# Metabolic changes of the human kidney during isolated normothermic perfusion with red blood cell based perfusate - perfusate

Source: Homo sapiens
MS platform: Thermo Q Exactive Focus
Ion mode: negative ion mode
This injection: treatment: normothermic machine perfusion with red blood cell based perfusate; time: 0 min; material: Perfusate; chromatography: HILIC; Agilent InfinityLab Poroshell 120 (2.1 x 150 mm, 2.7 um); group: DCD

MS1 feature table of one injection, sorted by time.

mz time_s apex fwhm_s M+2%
229.119 220 7.7e4 48 -
243.135 220 4.3e4 48 -
267.124 220 3.7e4 15 -
267.036 220 4.2e4 20 -
266.804 220 4.4e4 26 -
201.983 221 5.0e4 22 -
270.798 221 4.1e4 33 -
210.842 222 6.5e4 47 -
279.057 222 5.6e4 32 -
265.039 222 4.6e4 19 -
232.801 222 3.7e4 10 -
161.935 222 1.7e5 30 -
322.045 223 7.5e4 10 -
228.804 223 5.7e4 24 -
208.845 223 4.9e4 43 -
333.040 223 2.4e5 24 -
335.037 223 2.4e5 22 -
131.035 223 1.5e5 12 -
516.018 223 1.2e5 18 -
236.799 223 7.4e4 24 -
143.071 223 6.9e4 104 -
160.044 223 5.3e4 13 -
228.993 223 5.2e4 42 -
299.061 223 4.4e4 23 -
212.839 223 3.8e4 46 -
263.084 223 1.1e5 26 -
119.976 224 3.2e4 37 -
152.884 224 1.6e5 49 -
234.803 224 7.1e4 23 -
134.047 224 3.2e4 25 -
337.034 224 8.0e4 20 -
233.799 224 5.3e4 19 -
169.045 224 4.1e4 23 -
167.048 225 1.1e5 28 -
195.052 225 4.5e4 38 -
238.802 226 3.9e4 20 -
199.064 226 3.1e4 90 -
150.886 226 1.5e5 53 -
439.969 226 5.9e4 42 -
232.801 226 5.2e4 11 -
157.027 226 3.7e4 30 -
134.852 227 3.7e4 20 -
112.019 227 3.7e4 13 -
231.803 227 6.4e4 22 -
157.976 227 4.7e4 16 -
437.973 228 5.4e4 42 -
226.996 228 1.5e5 51 -
138.890 228 8.7e4 56 -
230.801 228 8.4e4 21 -
297.064 229 6.8e4 21 -
189.113 229 7.0e4 28 -
134.936 230 4.2e4 19 -
510.981 231 6.5e4 17 -
389.044 231 4.8e4 26 -
248.080 231 3.1e4 7 -
232.801 231 5.0e4 9 -
114.056 231 4.5e4 31 -
236.805 231 3.1e4 21 -
235.800 233 3.0e4 27 -
126.031 234 5.6e4 33 -
380.014 235 1.5e5 54 -
234.797 235 3.8e4 22 -
232.801 235 4.8e4 5 -
92.034 236 5.3e4 95 -
117.056 236 2.8e5 46 -
172.073 236 1.1e5 29 -
157.036 236 6.7e4 24 -
204.132 236 3.9e4 50 -
248.080 236 3.3e4 3 -
134.852 237 3.9e4 21 -
255.823 238 6.3e4 25 -
84.009 238 2.4e5 109 -
257.820 238 8.2e4 22 -
214.022 238 4.4e4 51 -
258.822 238 7.7e4 20 -
261.822 239 8.4e4 22 -
155.865 239 3.9e4 40 -
113.049 240 1.5e5 29 -
119.986 240 4.2e4 43 -
259.821 241 7.7e4 19 -
153.868 241 6.0e4 44 -
263.818 241 5.5e4 21 -
112.083 241 4.4e4 27 -
260.819 241 4.4e4 16 -
110.036 241 4.3e4 34 -
263.824 241 3.1e4 20 -
382.010 241 1.2e5 43 -
265.942 241 4.3e4 13 -
124.984 241 4.1e4 57 -
205.987 241 3.1e4 4 -
211.977 243 1.0e5 27 -
112.020 243 4.0e4 6 -
134.854 243 4.0e4 6 -
121.944 244 1.7e5 67 -
181.072 248 7.1e4 40 -
174.887 248 5.0e4 55 -
105.019 249 3.7e4 45 -
177.905 250 7.2e4 55 -
105.019 252 3.5e4 3 -
304.078 253 3.4e4 73 -
